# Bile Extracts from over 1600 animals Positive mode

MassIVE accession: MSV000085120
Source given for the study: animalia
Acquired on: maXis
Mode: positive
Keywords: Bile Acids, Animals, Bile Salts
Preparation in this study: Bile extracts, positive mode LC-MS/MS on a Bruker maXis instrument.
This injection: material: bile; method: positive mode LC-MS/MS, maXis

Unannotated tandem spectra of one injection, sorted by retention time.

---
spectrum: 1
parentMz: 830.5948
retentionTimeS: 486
mz: [146.9889,148.0066,184.0182,184.0756,185.0776,186.0825,308.8372,506.3271,528.3117,529.2548,529.3129,530.3146,546.3228,564.2856,564.3450,647.4866,705.5873,830.5939]
RelativeIntensity: [5,25,4,100,8,4,3,3,55,5,19,9,9,5,4,4,7,8]

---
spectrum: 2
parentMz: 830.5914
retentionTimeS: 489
mz: [146.9860,148.0078,149.9950,184.0750,284.0019,366.1842,413.2452,414.2799,528.3126,529.3177,530.3082,546.3242,547.3502,565.3241,647.4893,652.6049,705.5772,830.6034]
RelativeIntensity: [6,34,4,100,5,5,9,5,68,33,9,15,5,4,5,4,4,7]

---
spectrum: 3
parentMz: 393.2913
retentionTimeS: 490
mz: [121.0337,122.0359,125.0060,148.9793,149.0247,150.0280,167.0335,184.0079,184.0770,185.0790,263.9608,264.2750,265.2749,391.2004,391.3104,393.2957]
RelativeIntensity: [3,3,4,4,100,12,5,3,19,5,4,12,7,4,4,4]

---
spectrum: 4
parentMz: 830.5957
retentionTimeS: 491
mz: [125.0029,146.9818,148.0036,184.0755,185.0771,213.1615,248.0864,283.9930,378.1508,468.3276,506.3103,528.3091,529.3119,530.3171,546.3180,547.2443,547.3260,705.5507]
RelativeIntensity: [6,4,24,100,6,4,4,9,4,5,4,91,26,9,19,5,5,7]

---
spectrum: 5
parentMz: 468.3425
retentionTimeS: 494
mz: [104.9877,120.0868,121.0797,142.0711,149.1384,163.1413,184.8896,188.0750,189.0722,426.2422,426.3019,427.2426,427.2955,428.2863,468.3369]
RelativeIntensity: [5,13,5,6,5,5,6,25,5,13,75,9,17,5,100]

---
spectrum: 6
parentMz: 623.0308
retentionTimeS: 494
mz: [287.9476,289.9413,309.9568,331.9611,333.9476,353.9490,371.9651,393.9660,413.9793,415.9688,455.9926,457.9756,475.9985,477.9906,540.0042,541.0068,558.0146,623.0298]
RelativeIntensity: [9,12,9,21,8,7,7,37,14,13,20,10,21,44,94,14,40,100]

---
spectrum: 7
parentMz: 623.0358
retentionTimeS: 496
mz: [289.9373,329.9545,331.9528,373.9641,393.9693,413.9718,415.9775,455.9919,457.9821,475.9883,477.9867,478.9921,540.0080,540.9764,541.0121,557.9426,558.0133,623.0311]
RelativeIntensity: [11,5,9,7,23,13,12,18,8,20,27,6,100,11,10,7,37,68]

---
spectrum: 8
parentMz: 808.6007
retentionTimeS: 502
mz: [135.1190,146.9851,161.1373,175.1470,184.0755,185.0744,201.1667,229.2079,381.3107,382.3105,494.3715,506.2570,506.3277,507.3372,623.4953,626.5807,750.5787,806.5683]
RelativeIntensity: [3,13,5,3,100,4,3,3,6,4,3,6,25,12,3,4,5,4]

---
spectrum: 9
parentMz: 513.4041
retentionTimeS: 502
mz: [130.0656,132.0846,144.0859,146.0625,159.0947,160.0702,160.0946,170.0607,184.8952,188.0317,188.0717,189.0751,205.0979,230.1124,247.1450,256.2696,283.2696,453.3571]
RelativeIntensity: [4,6,7,12,54,7,10,6,7,5,100,5,7,16,9,6,7,7]

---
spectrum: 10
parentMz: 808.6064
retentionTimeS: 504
mz: [126.0242,146.9888,184.0218,184.0755,185.0761,215.1649,229.1971,337.1028,370.1948,381.3136,396.2133,506.2482,506.3277,507.3352,626.5871,627.5749,747.4896,750.5665]
RelativeIntensity: [5,13,3,100,4,3,4,4,3,8,3,3,29,6,6,3,3,5]

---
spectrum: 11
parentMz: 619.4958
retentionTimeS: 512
mz: [264.2674,291.9410,329.9518,331.9509,333.9532,337.2284,351.9564,393.9700,413.9760,415.9718,455.9920,457.9837,475.9963,477.9869,540.0037,541.0156,558.0219,617.4802]
RelativeIntensity: [8,9,7,16,7,10,11,27,16,13,19,8,24,41,100,9,27,16]

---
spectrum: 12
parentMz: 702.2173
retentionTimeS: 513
mz: [109.1059,125.0721,163.1579,173.1331,184.0748,185.0826,223.0683,285.0111,286.0032,297.0791,299.0376,299.0696,313.2809,339.2772,355.0635,357.0544,604.5178,699.6251]
RelativeIntensity: [5,6,5,5,100,9,12,5,7,6,7,8,7,10,15,5,5,10]

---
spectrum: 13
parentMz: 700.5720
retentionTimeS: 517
mz: [125.0996,135.1188,184.0736,184.8922,226.9541,252.2762,256.2593,264.2653,265.2705,266.2733,282.2298,282.2797,283.2765,339.2956,490.4961,520.5050,521.5319,682.5143]
RelativeIntensity: [4,5,34,4,4,7,4,100,22,5,4,15,3,6,5,7,3,4]

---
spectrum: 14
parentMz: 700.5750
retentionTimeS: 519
mz: [184.0312,184.0770,185.0787,205.0355,223.0610,239.2061,252.2519,264.2693,265.2704,275.2077,282.2705,284.8344,312.1917,451.1881,489.4538,505.3139,520.5037,660.4340]
RelativeIntensity: [5,56,5,5,6,5,6,100,17,5,6,7,5,5,5,6,6,6]

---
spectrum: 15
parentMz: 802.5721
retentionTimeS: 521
mz: [137.1350,146.9821,148.0071,184.0738,185.0871,268.0817,484.2385,528.3128,529.3150,530.3219,621.4124,621.4829,623.4698,678.4968,747.5167,784.5530,799.6766,800.5010]
RelativeIntensity: [5,6,36,100,18,5,12,34,8,6,5,5,7,5,6,7,6,5]

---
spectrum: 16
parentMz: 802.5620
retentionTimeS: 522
mz: [125.0005,146.9851,148.0054,184.0132,184.0732,185.0763,187.1906,393.2208,402.3014,506.2888,528.3146,529.3182,579.1519,601.5273,621.4667,746.4727,747.5048,800.7115]
RelativeIntensity: [7,17,27,8,100,6,5,5,5,6,26,10,5,6,5,7,6,5]

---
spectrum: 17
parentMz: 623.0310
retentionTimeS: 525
mz: [287.9473,289.9500,292.9342,331.9447,351.9536,353.9545,393.9710,413.9715,415.9693,455.9882,457.9936,475.9920,477.9847,478.9825,540.0062,541.0061,558.0076,623.0317]
RelativeIntensity: [8,7,8,16,9,7,31,17,18,27,10,22,28,8,91,18,35,100]

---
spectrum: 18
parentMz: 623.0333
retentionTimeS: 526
mz: [248.9852,287.9490,289.9356,311.9516,331.9504,351.9632,373.9614,391.9744,393.9725,413.9739,415.9671,455.9883,475.9886,477.9866,540.0029,541.0060,558.0103,623.0334]
RelativeIntensity: [7,7,6,10,19,10,10,7,23,10,21,19,27,36,100,16,41,86]

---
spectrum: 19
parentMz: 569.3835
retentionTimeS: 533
mz: [99.0895,158.9627,183.9452,226.9568,284.2707,317.2026,325.0656,369.7509,459.1859,569.3904]
RelativeIntensity: [6,9,6,5,5,6,6,5,5,100]

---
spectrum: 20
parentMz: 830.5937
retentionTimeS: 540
mz: [146.9713,148.0045,184.0392,184.0732,217.1595,226.9524,242.0455,378.1591,392.1686,528.2292,528.3111,529.3117,530.3159,531.2899,546.3369,547.3303,564.3301,754.6782]
RelativeIntensity: [7,55,12,41,7,12,7,7,7,13,100,25,18,7,15,11,14,7]

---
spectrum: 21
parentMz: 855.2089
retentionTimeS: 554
mz: [223.0655,285.0094,286.0089,300.0656,301.0554,323.2033,355.0410,356.0692,357.0567,361.0130,430.0951,568.3065,569.3140,851.5624,852.5756,853.5468,853.5916,855.2005]
RelativeIntensity: [5,4,3,3,2,3,5,7,9,3,3,6,3,4,9,5,8,100]

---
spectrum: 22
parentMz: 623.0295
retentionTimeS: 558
mz: [216.9213,264.2640,285.9571,331.9561,351.9455,393.9556,393.9809,395.9702,413.9785,415.9724,455.9935,475.9968,477.9951,540.0062,541.0002,558.0198,559.0256,623.0270]
RelativeIntensity: [13,15,14,22,18,17,15,21,18,25,17,38,30,94,16,29,13,100]

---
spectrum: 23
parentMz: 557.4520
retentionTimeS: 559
mz: [115.0331,200.1261,226.9624,273.1860,277.1559,303.2235,541.4512,555.3588,555.4363,557.4501]
RelativeIntensity: [38,40,44,95,41,60,52,41,42,100]

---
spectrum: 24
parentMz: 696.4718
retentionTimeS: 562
mz: [111.1264,132.9855,158.9698,177.0011,218.9183,225.0511,226.9541,259.0820,278.2270,283.2766,335.2280,464.2699,560.4946,561.5014,562.4951,600.3979,663.4911,693.6256]
RelativeIntensity: [3,2,6,2,3,3,5,2,2,2,3,2,100,49,12,2,2,3]

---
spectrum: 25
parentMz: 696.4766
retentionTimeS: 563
mz: [129.0663,158.9692,189.1688,225.0341,226.9523,277.0069,325.1339,325.2164,375.3471,560.3389,560.3922,560.4984,561.3952,561.5082,562.4086,562.4796,562.5189,694.5656]
RelativeIntensity: [3,4,3,3,7,3,3,5,3,5,11,100,3,33,3,6,5,3]

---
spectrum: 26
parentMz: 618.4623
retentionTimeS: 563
mz: [297.1819,311.1536,325.1993,331.9383,351.9631,393.9287,415.9655,415.9991,455.9629,475.9785,477.9954,540.0070,558.0023,560.5009,561.4448,561.4969,615.5570,616.5610]
RelativeIntensity: [11,11,12,16,12,12,11,11,16,17,27,92,24,100,13,17,15,17]

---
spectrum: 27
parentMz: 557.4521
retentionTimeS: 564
mz: [120.0825,303.1730,404.3803,417.3750,555.0887,555.4481,557.4453]
RelativeIntensity: [37,27,21,21,21,34,100]

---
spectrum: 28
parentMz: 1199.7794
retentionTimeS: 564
mz: [299.0195,620.2503,732.3884,1197.7544,1199.7770]
RelativeIntensity: [3,3,2,6,100]

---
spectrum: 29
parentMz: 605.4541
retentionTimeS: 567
mz: [101.0724,151.0723,199.0198,284.8198,323.1500,323.1959,325.1277,325.2072,326.2095,327.2162,328.2363,572.5255,575.4519,602.4825,602.5523,603.5054,603.5621,605.4549]
RelativeIntensity: [3,3,3,3,3,15,5,100,22,9,3,3,3,4,3,3,8,5]

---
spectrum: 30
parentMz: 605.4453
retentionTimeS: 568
mz: [184.8952,200.9516,216.9229,323.1958,324.1974,325.1205,325.2098,326.1924,326.2165,327.2195,328.2063,347.1631,479.2597,563.2900,602.4889,603.4671,603.5168,603.5798]
RelativeIntensity: [5,5,7,27,12,5,100,8,12,22,6,4,5,4,7,5,7,5]

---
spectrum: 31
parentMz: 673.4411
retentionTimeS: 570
mz: [97.8911,216.9249,274.8320,323.1947,324.1501,324.1965,325.2103,326.2199,327.1717,327.2268,328.2314,329.2219,395.2144,604.4883,604.5295,605.4670,670.6114,671.5967]
RelativeIntensity: [6,6,4,75,4,17,39,7,12,100,15,5,5,5,7,7,5,9]

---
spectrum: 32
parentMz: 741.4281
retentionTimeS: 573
mz: [226.9558,323.1909,324.1965,325.2126,326.1863,326.2149,327.2235,328.2298,378.2817,605.4439,671.5858,672.6248,673.6277,674.5907,683.5428,695.4043,739.5795,739.7072]
RelativeIntensity: [11,100,13,30,8,8,76,14,5,9,5,17,8,7,5,7,6,6]

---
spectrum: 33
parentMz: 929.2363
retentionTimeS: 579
mz: [186.9748,200.9490,213.1606,216.9206,222.9534,226.9516,252.9659,265.2525,286.9930,299.0696,357.0729,359.0152,372.0964,372.2686,404.3169,728.6573,829.7218,929.2294]
RelativeIntensity: [6,6,7,8,6,16,6,5,7,6,10,6,7,5,5,6,7,100]

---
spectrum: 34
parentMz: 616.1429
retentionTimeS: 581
mz: [167.0542,169.0568,239.0958,240.0939,241.0913,285.0103,286.0123,287.0127,299.0608,301.0577,305.0171,356.0674,357.0669,358.0695,359.0621,420.9818,421.9907,616.1399]
RelativeIntensity: [10,9,10,10,10,7,10,7,11,11,8,11,21,15,12,7,10,100]

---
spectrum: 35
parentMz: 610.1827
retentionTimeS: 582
mz: [149.0472,167.0573,225.0438,239.0940,240.0954,281.0503,285.0099,286.0105,299.0603,300.0608,303.0209,344.9758,355.0680,356.0703,357.0643,373.0746,415.0342,418.9933]
RelativeIntensity: [11,51,12,76,19,11,64,14,83,19,32,13,100,34,18,12,13,32]

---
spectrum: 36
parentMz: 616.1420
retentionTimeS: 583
mz: [167.0523,168.0572,169.0499,239.0965,240.0987,241.0948,287.0055,287.9934,300.0647,301.0589,303.0648,305.0175,323.1954,345.9688,355.0745,356.0738,357.0570,358.0750]
RelativeIntensity: [54,23,30,100,43,48,39,29,46,33,27,25,34,33,34,37,64,34]

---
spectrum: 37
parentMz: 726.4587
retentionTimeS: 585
mz: [685.4330,686.4359,687.4419]
RelativeIntensity: [100,45,11]

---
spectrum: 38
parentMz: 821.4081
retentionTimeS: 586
mz: [226.9517,685.2575,685.4340,686.4360,687.4349]
RelativeIntensity: [3,3,100,46,10]

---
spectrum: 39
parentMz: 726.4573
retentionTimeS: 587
mz: [685.4309,686.4346,687.4376]
RelativeIntensity: [100,45,11]

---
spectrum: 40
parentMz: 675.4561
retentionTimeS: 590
mz: [140.0582,200.9537,226.9502,323.2006,325.2075,326.1662,326.2097,327.2263,328.2282,391.2360,539.4435,603.6332,607.3765,607.4570,608.4936,672.6291,673.4921,673.5952]
RelativeIntensity: [4,10,8,7,96,8,16,100,20,4,7,4,8,18,7,9,6,12]

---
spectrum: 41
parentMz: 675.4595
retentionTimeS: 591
mz: [158.9680,167.1499,200.9520,323.1939,325.1429,325.2124,326.2116,327.2264,328.2279,495.2439,603.6237,607.4457,608.4589,609.4443,672.5757,672.6207,673.6091,673.6624]
RelativeIntensity: [6,5,11,6,7,100,26,75,13,10,5,8,5,6,12,10,14,6]

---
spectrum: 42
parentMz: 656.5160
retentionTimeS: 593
mz: [158.9673,216.8896,216.9207,226.9393,315.1384,544.5062,588.5272,589.4240,589.4739,589.5394,590.5375,653.5483,653.6137,654.5864]
RelativeIntensity: [6,4,7,6,4,4,100,7,15,42,9,5,4,6]

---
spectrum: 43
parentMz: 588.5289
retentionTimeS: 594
mz: [107.9755,132.9990,135.0072,158.9566,226.9523,303.2295,304.2428,305.2393,585.5118,586.4921,586.5690,588.5212]
RelativeIntensity: [5,5,6,5,7,15,5,8,5,10,5,100]

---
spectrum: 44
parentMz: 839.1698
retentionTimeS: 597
mz: [158.9677,175.0289,223.0537,226.8936,226.9505,299.0530,300.0554,303.0222,355.0546,356.0621,357.0735,358.0687,359.0343,361.0185,371.1008,373.0807,835.7262,839.1665]
RelativeIntensity: [5,5,9,5,9,7,11,5,6,12,5,8,6,9,5,9,6,100]

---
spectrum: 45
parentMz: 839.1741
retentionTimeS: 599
mz: [184.0770,223.0664,224.0608,226.9536,300.0661,302.0558,329.2315,356.0420,357.0401,358.0637,360.0058,373.0979,430.8622,436.3115,702.6567,772.6745,837.6567,839.1724]
RelativeIntensity: [11,12,6,25,8,6,9,7,6,6,7,9,7,6,7,7,7,100]

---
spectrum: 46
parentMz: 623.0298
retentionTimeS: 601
mz: [134.0249,158.9633,159.9450,216.9206,218.9314,226.9533,253.1151,274.0857,276.2799,282.2774,299.1973,414.9891,477.9992,539.9637,540.0087,603.0233,621.4578,623.0309]
RelativeIntensity: [17,51,17,29,21,100,17,19,16,18,19,20,19,34,49,20,17,95]

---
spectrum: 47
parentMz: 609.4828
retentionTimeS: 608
mz: [135.0070,167.0606,187.0350,190.9516,200.9507,226.9588,264.2757,270.9764,299.0616,303.0243,325.2131,327.2246,328.2095,328.2370,413.3301,607.5250,609.4879]
RelativeIntensity: [25,6,5,5,10,6,5,5,10,7,16,100,8,5,5,6,25]

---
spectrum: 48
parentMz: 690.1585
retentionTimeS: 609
mz: [167.0581,169.0581,216.9236,225.0463,239.0962,299.0618,301.0620,357.0671,358.0667,359.0225,360.0351,361.0223,362.0288,431.0862,432.0793,686.4464,687.4518,690.1567]
RelativeIntensity: [6,10,7,12,7,5,6,7,6,9,9,15,13,8,6,8,9,100]

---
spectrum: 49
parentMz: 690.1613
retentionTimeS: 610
mz: [167.0599,225.0436,227.0428,239.0977,240.0978,301.0573,356.0682,357.0694,359.0296,360.0313,361.0303,362.0299,363.0285,431.0872,432.0877,686.4426,687.4449,690.1595]
RelativeIntensity: [6,7,8,5,6,5,7,7,13,6,19,9,5,6,7,6,5,100]

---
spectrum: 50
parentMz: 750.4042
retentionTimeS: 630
mz: [216.9267,226.9510,693.3461,694.3184,709.2147,709.3772,710.3806,711.2144,711.2708,711.3780,712.2811,712.3821,713.3769,750.4153]
RelativeIntensity: [2,4,3,3,3,100,50,3,4,62,3,15,4,6]

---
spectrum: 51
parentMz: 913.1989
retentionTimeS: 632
mz: [207.1048,225.0425,226.9511,298.0823,299.0596,335.2495,352.8839,355.0642,356.0753,358.0597,359.0238,371.1105,372.0929,373.0833,436.9554,642.5748,911.2892,913.1953]
RelativeIntensity: [9,12,19,7,18,6,7,11,22,7,7,7,7,9,7,7,7,100]

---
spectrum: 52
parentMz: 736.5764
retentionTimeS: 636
mz: [158.9654,180.1437,226.9168,226.9535,239.0947,272.1171,279.2055,294.9384,300.1555,668.4572,668.5911,669.4607,669.5999,670.5447,670.6034,671.6139,691.4925,734.5977]
RelativeIntensity: [5,4,6,11,4,4,4,4,4,8,100,4,48,6,11,4,4,4]

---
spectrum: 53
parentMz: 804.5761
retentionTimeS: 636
mz: [158.0193,226.9557,241.1529,251.1473,270.9816,422.3463,486.1762,668.5245,668.5847,669.5894,670.5237,670.5714,671.6028,687.6061,733.5831,801.6729,802.7057,802.8007]
RelativeIntensity: [6,22,6,5,7,6,6,31,100,59,6,20,8,5,5,7,5,6]

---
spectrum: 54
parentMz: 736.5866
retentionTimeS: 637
mz: [135.0122,200.9535,208.9704,226.9187,226.9537,227.9442,668.2705,668.3513,668.5931,669.1421,669.4392,669.4970,669.6000,670.6068,671.6028,691.5022,691.5433,733.5938]
RelativeIntensity: [3,4,3,5,14,5,3,3,100,3,4,5,45,16,4,4,4,3]

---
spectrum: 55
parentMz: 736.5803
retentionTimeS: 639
mz: [158.9730,216.9223,224.2148,226.9495,325.8666,326.0145,327.3304,505.3404,547.4504,665.5822,667.5711,668.4998,668.5930,669.5829,670.5580,670.6026,673.4973,691.5261]
RelativeIntensity: [9,10,6,16,5,6,5,5,7,5,7,11,100,41,8,33,8,8]

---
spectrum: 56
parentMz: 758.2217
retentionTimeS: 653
mz: [149.0437,167.0572,225.0447,239.0950,240.0997,281.0487,299.0627,300.0620,301.0606,355.0675,357.0693,359.0274,360.0254,361.0293,415.0381,417.0386,429.0841,503.1108]
RelativeIntensity: [10,47,29,75,13,16,100,22,19,31,10,77,21,18,25,10,17,17]

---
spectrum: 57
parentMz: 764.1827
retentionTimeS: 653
mz: [167.0542,225.0442,226.0446,226.9529,227.0372,239.0963,240.0948,241.0905,299.0615,300.0672,301.0624,356.0677,357.0608,361.0260,362.0306,417.0331,431.0933,764.1804]
RelativeIntensity: [7,7,7,7,8,12,8,11,29,11,15,9,7,14,9,8,7,100]

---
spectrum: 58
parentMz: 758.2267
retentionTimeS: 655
mz: [149.0504,167.0583,225.0457,239.0968,240.0975,281.0480,299.0626,300.0614,301.0599,344.9769,355.0692,356.0731,359.0280,360.0297,361.0237,415.0344,416.0388,429.0852]
RelativeIntensity: [9,54,28,46,12,12,100,27,16,17,23,10,52,16,14,19,11,15]

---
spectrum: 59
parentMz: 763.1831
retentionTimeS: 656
mz: [167.0606,168.0558,225.0453,227.0392,239.0952,240.0976,241.0959,299.0608,300.0602,301.0607,302.0611,355.0577,359.0244,360.0278,361.0265,416.0387,417.0234,763.1823]
RelativeIntensity: [19,5,10,6,11,7,6,25,17,19,6,6,13,13,9,6,7,100]

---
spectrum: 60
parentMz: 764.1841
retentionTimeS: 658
mz: [167.0558,225.0466,227.0475,239.1081,240.0940,241.0778,281.0485,299.0624,300.0627,301.0598,303.0682,356.0724,357.0598,361.0245,363.0175,417.0515,760.6949,764.1818]
RelativeIntensity: [9,14,6,6,11,7,5,31,15,24,5,6,8,8,6,5,6,100]

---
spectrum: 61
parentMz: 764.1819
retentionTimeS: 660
mz: [167.0547,209.1097,225.0533,227.0460,239.0989,299.0706,300.0605,301.0570,303.0512,347.9194,355.0433,357.0723,359.0301,361.0275,362.0296,417.0359,418.0270,764.1819]
RelativeIntensity: [14,7,15,13,9,9,12,23,9,6,7,7,13,13,10,10,7,100]

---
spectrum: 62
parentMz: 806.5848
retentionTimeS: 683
mz: [151.0809,156.9953,164.9124,185.0811,226.9585,281.1708,351.2646,670.3998,670.6110,671.4152,671.4979,671.6197,672.6252,673.6411,674.6196,727.5081]
RelativeIntensity: [3,3,3,4,3,3,3,4,100,5,7,37,22,3,6,3]

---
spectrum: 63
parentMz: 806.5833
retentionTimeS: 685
mz: [204.0393,220.0040,259.0204,270.9697,587.5414,670.4635,670.6049,671.0081,671.4174,671.5206,671.6148,672.6158,673.6297,674.6205,675.6079,803.6801]
RelativeIntensity: [3,3,3,3,4,12,100,3,4,17,57,18,4,4,3,3]

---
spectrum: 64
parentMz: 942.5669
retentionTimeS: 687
mz: [140.0409,158.9631,226.9507,227.9535,294.9469,299.1157,306.9101,670.5404,670.5944,671.6130,939.6062]
RelativeIntensity: [7,24,100,15,16,6,6,12,27,7,5]

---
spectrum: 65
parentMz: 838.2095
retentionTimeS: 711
mz: [167.0324,167.0585,221.0817,225.0380,226.9505,227.0386,239.0917,240.0968,294.9330,299.0587,300.0409,300.0674,301.0219,301.0465,355.0651,357.0657,358.0526,417.0178]
RelativeIntensity: [45,38,38,38,86,41,88,77,52,100,59,71,38,70,97,85,36,42]

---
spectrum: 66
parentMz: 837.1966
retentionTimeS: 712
mz: [167.0595,225.0441,226.9518,239.0945,240.0999,241.0946,285.0146,299.0578,300.0650,301.0576,355.0679,356.0708,357.0678,359.0223,359.0777,415.0415,416.0410,837.1977]
RelativeIntensity: [12,9,10,20,9,10,5,18,17,9,25,17,17,9,6,5,6,100]

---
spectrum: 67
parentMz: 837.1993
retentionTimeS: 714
mz: [167.0539,225.0442,226.9582,239.0928,240.0961,241.0913,285.0107,299.0616,300.0620,301.0625,355.0714,356.0650,357.0664,358.0673,359.0306,373.0899,374.0925,837.1984]
RelativeIntensity: [8,8,4,14,9,7,5,15,9,9,17,14,12,6,6,5,4,100]

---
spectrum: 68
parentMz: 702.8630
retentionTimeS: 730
mz: [158.9657,216.9266,226.8854,226.9509,294.9030,294.9412,320.8581,362.9312,430.9023]
RelativeIntensity: [36,5,4,100,2,14,2,7,2]

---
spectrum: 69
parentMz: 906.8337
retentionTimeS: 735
mz: [158.9680,184.0835,200.9553,226.9516,227.9619,294.9389,336.9299,362.9256,364.9258,430.9153,431.9164,498.8983,566.8839,634.8144,836.6537]
RelativeIntensity: [8,2,4,100,3,12,2,46,2,31,5,12,4,4,3]

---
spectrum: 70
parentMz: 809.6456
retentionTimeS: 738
mz: [146.9829,184.0729,185.0874,200.9544,226.9559,322.8845,506.3214,605.4980,623.4760,626.5835,627.4825,627.5605,750.5800,751.4724,751.5606,751.6057,752.5374,807.5009]
RelativeIntensity: [16,100,4,15,11,4,4,6,5,9,6,9,9,6,5,5,4,5]

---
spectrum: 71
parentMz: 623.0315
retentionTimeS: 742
mz: [269.9427,287.9468,289.9400,331.9590,351.9634,391.9783,393.9708,413.9779,415.9652,455.9774,457.9811,475.9957,477.9913,539.9039,540.0049,540.9919,558.0152,623.0276]
RelativeIntensity: [10,6,10,9,11,7,26,15,13,20,6,23,38,7,100,8,29,77]

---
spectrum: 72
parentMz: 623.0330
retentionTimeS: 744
mz: [287.9485,331.9560,351.9584,352.9544,391.9756,393.9708,413.9702,415.9713,455.9838,457.9826,475.9945,477.9923,478.9962,540.0086,540.9836,541.0158,558.0132,623.0294]
RelativeIntensity: [6,12,9,6,6,17,11,16,23,9,23,35,6,100,7,12,33,88]

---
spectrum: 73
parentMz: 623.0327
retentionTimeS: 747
mz: [287.9448,289.9434,331.9498,333.9477,351.9584,353.9579,373.9625,393.9698,413.9756,415.9770,455.9842,457.9805,475.9930,477.9896,540.0060,541.0043,558.0206,623.0339]
RelativeIntensity: [6,8,14,7,11,6,6,30,16,16,20,7,21,36,100,11,35,94]

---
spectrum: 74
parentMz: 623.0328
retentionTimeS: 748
mz: [245.9403,289.9429,331.9549,351.9637,353.9601,393.9670,395.9644,413.9758,415.9689,455.9854,457.9749,475.9944,477.9898,478.9841,540.0060,541.0090,558.0159,623.0321]
RelativeIntensity: [6,13,13,13,7,22,6,21,14,23,7,27,42,7,100,13,40,89]
